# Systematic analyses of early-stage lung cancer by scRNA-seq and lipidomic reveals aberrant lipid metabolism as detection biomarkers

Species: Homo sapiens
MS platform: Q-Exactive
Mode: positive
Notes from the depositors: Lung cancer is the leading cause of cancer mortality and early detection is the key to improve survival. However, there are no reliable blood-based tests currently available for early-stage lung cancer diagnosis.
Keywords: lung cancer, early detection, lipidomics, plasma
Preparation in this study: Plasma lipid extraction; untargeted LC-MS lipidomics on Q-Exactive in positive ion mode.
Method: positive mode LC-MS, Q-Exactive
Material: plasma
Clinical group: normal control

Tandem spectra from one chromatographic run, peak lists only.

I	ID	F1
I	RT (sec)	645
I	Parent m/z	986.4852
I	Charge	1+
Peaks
[184.074] 1000
[86.097] 248
[986.491] 156
[125.000] 136
[185.077] 46
[91.930] 31
[71.074] 25
[104.107] 23
[98.985] 20

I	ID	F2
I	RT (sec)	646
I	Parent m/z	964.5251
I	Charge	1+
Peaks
[184.074] 1000
[86.097] 222
[125.000] 151
[964.529] 138
[185.077] 51
[709.545] 51
[928.577] 48
[906.550] 38
[929.575] 29

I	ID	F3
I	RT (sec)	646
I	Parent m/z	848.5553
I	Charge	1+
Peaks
[184.074] 1000
[86.097] 217
[848.553] 111
[125.000] 102
[60.082] 36
[146.982] 35
[627.497] 23
[185.077] 22

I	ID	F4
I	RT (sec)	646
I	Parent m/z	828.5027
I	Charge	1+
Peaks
[184.074] 1000
[86.097] 167
[125.000] 105
[185.077] 77
[756.555] 53
[60.082] 35
[828.513] 25

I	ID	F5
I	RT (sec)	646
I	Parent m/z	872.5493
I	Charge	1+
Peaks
[184.074] 1000
[86.097] 286
[872.547] 165
[125.000] 106
[146.982] 98
[653.511] 69
[813.471] 40
[651.498] 26
[71.074] 25
[185.078] 24
[652.498] 21
[104.107] 21

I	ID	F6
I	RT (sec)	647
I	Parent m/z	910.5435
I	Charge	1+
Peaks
[184.074] 1000
[86.097] 203
[910.542] 111
[125.000] 106
[185.077] 55
[852.580] 29

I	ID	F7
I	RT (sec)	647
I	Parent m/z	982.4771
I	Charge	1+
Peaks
[184.074] 1000
[86.097] 273
[982.488] 157
[125.000] 123
[185.077] 59
[91.930] 35
[104.107] 28
[198.089] 27
[946.506] 25
[98.985] 24
[71.074] 22

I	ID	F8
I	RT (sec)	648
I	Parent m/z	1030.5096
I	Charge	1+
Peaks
[184.074] 1000
[1030.515] 238
[86.097] 225
[125.000] 147
[739.551] 99
[185.077] 41
[994.553] 37
[91.928] 29
[259.170] 29
[146.982] 26
[104.107] 26
[98.985] 24
[91.934] 23

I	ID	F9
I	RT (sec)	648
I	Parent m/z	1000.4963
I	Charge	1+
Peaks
[184.074] 1000
[86.097] 224
[1000.494] 123
[125.000] 104
[185.077] 53
[91.932] 32
[71.074] 23

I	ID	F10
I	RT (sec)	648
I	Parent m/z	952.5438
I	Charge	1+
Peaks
[184.074] 1000
[86.097] 217
[894.495] 150
[125.000] 111
[185.077] 45
[91.931] 42
[895.501] 41
[104.108] 23
[132.905] 21

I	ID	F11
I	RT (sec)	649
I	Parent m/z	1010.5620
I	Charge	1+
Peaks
[184.074] 1000
[86.097] 232
[125.000] 137
[1010.565] 129
[185.077] 53
[198.089] 35
[974.587] 33
[98.985] 23
[71.074] 22

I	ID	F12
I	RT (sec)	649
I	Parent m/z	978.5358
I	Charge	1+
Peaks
[184.074] 1000
[86.097] 238
[978.535] 122
[125.000] 114
[185.077] 61
[920.492] 44
[198.089] 42
[942.562] 38
[91.929] 27
[71.074] 20

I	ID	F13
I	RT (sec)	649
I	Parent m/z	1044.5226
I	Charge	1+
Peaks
[184.074] 1000
[1044.523] 377
[86.097] 286
[125.000] 158
[198.089] 108
[185.077] 56
[139.016] 31
[98.985] 28
[104.108] 24
[986.498] 22

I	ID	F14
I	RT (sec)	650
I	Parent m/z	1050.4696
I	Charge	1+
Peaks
[184.074] 1000
[86.097] 283
[1050.477] 247
[125.000] 131
[185.077] 65
[992.424] 56
[91.931] 42
[98.985] 32

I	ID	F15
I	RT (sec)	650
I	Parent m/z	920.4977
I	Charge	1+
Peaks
[184.074] 1000
[86.097] 212
[125.000] 121
[920.488] 93
[185.077] 43
[71.074] 27
[146.982] 24

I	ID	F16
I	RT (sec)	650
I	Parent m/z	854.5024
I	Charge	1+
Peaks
[184.074] 1000
[86.097] 198
[125.000] 104
[185.077] 103
[60.082] 39
[780.553] 36
[91.931] 30
[186.078] 24
[146.982] 24
[781.559] 23
[87.100] 22

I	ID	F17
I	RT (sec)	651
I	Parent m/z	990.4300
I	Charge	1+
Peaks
[184.074] 1000
[86.097] 225
[990.440] 127
[125.000] 125
[185.077] 60
[71.074] 24
[98.984] 20
[954.450] 20

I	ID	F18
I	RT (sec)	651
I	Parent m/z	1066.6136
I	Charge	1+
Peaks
[184.074] 1000
[86.097] 210
[125.000] 136
[1008.563] 104
[1009.556] 56
[185.078] 40
[972.578] 36
[104.107] 25
[98.985] 21

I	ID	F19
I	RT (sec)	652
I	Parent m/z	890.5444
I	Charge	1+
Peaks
[184.074] 1000
[86.097] 200
[125.000] 119
[890.547] 102
[185.077] 57
[104.108] 24
[71.074] 22

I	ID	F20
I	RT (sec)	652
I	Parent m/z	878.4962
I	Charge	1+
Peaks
[184.074] 1000
[86.097] 213
[125.000] 126
[185.077] 85
[91.933] 29
[104.107] 22

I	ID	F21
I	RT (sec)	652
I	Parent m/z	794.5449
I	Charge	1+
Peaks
[184.074] 1000
[86.097] 246
[794.547] 133
[125.000] 79
[185.077] 64
[236.148] 36
[91.929] 36
[59.061] 26
[776.625] 24
[60.081] 23

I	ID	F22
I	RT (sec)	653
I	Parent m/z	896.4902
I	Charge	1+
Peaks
[184.074] 1000
[86.097] 204
[896.493] 116
[125.000] 114
[185.077] 54

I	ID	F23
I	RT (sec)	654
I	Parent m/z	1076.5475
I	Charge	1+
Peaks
[184.074] 1000
[1076.552] 260
[86.097] 222
[125.000] 138
[185.078] 53
[98.985] 30

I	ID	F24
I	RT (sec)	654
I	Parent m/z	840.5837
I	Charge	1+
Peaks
[184.074] 1000
[86.097] 231
[125.000] 109
[198.090] 99
[185.077] 63
[60.082] 46
[139.016] 38
[731.539] 37

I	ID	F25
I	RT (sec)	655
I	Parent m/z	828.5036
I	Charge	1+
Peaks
[184.074] 1000
[86.097] 179
[125.000] 102
[756.556] 70
[185.077] 59
[828.508] 40
[60.082] 36
[792.532] 30
[757.557] 28

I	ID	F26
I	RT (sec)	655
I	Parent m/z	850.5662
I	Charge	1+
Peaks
[184.074] 1000
[86.097] 188
[125.000] 101
[850.571] 81
[185.077] 55
[60.082] 33

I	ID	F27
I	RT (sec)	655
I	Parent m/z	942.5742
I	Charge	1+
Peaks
[184.074] 1000
[86.097] 207
[125.000] 105
[942.582] 89
[906.601] 62
[185.077] 33
[874.575] 33

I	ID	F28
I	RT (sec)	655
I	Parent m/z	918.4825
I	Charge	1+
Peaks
[184.074] 1000
[86.097] 267
[125.000] 117
[146.982] 99
[625.482] 65
[185.077] 36
[859.407] 27
[626.483] 23
[71.074] 22

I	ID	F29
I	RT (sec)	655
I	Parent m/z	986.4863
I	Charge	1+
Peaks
[184.074] 1000
[86.097] 250
[986.490] 156
[125.000] 122
[185.078] 83
[91.931] 46
[918.470] 33
[146.982] 28
[104.107] 23

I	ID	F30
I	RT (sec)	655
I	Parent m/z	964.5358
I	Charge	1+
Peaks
[184.074] 1000
[86.097] 304
[964.541] 156
[125.000] 139
[709.542] 92
[185.077] 60
[928.567] 50
[146.982] 49
[929.575] 38
[710.539] 34
[71.074] 31
[91.928] 30
[91.934] 22

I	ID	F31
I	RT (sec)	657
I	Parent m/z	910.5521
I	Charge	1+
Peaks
[184.074] 1000
[86.097] 221
[910.545] 134
[125.000] 125
[185.077] 48
[852.577] 28
[198.089] 25
[874.571] 25
[71.074] 23

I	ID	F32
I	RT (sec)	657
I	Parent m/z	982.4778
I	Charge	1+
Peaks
[184.074] 1000
[86.097] 254
[982.485] 199
[125.000] 145
[185.077] 55
[71.074] 28
[198.090] 25
[104.107] 24
[946.508] 23

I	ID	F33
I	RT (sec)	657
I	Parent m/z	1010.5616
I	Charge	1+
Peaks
[184.074] 1000
[86.097] 237
[125.000] 140
[1010.564] 124
[185.077] 57
[198.089] 38
[974.583] 34
[71.074] 26
[98.985] 23
[104.107] 20

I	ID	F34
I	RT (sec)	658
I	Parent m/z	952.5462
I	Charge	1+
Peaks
[184.074] 1000
[894.494] 220
[86.097] 174
[125.000] 108
[895.498] 82
[185.077] 38
[91.929] 25
[71.074] 21

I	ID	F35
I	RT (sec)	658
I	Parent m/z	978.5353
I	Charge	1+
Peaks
[184.074] 1000
[86.097] 252
[978.538] 132
[125.000] 129
[185.077] 52
[942.557] 43
[198.089] 41
[91.933] 22
[920.488] 22
[104.107] 21
[941.557] 20

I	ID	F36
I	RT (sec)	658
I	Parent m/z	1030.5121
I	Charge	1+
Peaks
[184.074] 1000
[86.097] 255
[1030.518] 226
[125.000] 140
[739.548] 80
[185.077] 47
[994.558] 42
[740.555] 30
[98.985] 23
[91.928] 22

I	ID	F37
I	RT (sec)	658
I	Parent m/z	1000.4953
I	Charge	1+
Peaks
[184.074] 1000
[86.097] 235
[125.000] 130
[1000.490] 93
[942.572] 87
[185.077] 52
[91.930] 45
[906.594] 26
[98.984] 22
[964.506] 22

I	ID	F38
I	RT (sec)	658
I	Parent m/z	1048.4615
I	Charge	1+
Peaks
[184.074] 1000
[86.097] 287
[125.000] 145
[198.090] 65
[185.077] 53
[990.450] 32
[104.107] 30
[98.985] 26
[139.016] 24

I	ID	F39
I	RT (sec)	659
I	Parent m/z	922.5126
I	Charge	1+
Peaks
[184.074] 1000
[86.097] 209
[125.000] 106
[922.515] 91
[185.077] 52
[91.930] 26

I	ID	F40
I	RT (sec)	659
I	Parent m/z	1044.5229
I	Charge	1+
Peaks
[184.074] 1000
[1044.524] 354
[86.097] 295
[125.000] 144
[198.089] 101
[185.077] 56
[91.932] 31
[139.016] 29
[986.497] 26
[98.984] 25
[104.107] 21
